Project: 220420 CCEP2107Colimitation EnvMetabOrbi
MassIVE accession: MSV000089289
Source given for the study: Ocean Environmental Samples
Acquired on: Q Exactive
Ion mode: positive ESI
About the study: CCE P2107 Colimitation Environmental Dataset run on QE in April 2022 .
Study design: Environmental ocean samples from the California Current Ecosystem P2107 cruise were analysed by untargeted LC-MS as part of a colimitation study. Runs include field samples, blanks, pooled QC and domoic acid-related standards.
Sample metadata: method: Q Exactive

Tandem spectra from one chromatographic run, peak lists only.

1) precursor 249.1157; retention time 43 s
No. | mass | Intensity
1 | 231.1131 | 11
2 | 127.0754 | 100

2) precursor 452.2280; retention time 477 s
No. | mass | Intensity
1 | 452.2228 | 69
2 | 435.2013 | 72
3 | 417.2305 | 45
4 | 417.1853 | 100
5 | 403.1732 | 75
6 | 399.1731 | 50
7 | 389.1970 | 55
8 | 385.1622 | 54
9 | 371.1855 | 52
10 | 357.1696 | 65
11 | 339.1589 | 46
12 | 311.1640 | 42
13 | 297.1486 | 44
14 | 259.0777 | 45

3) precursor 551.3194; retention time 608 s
No. | mass | Intensity
1 | 551.3245 | 100
2 | 149.0960 | 24
3 | 145.1013 | 37
4 | 135.0807 | 26
5 | 133.1011 | 27
6 | 121.1012 | 23
7 | 119.0855 | 40
8 | 109.1012 | 25
9 | 107.0856 | 33
10 | 105.0700 | 39
11 | 95.0857 | 32
12 | 93.0701 | 40
13 | 91.0543 | 28
14 | 81.0701 | 22
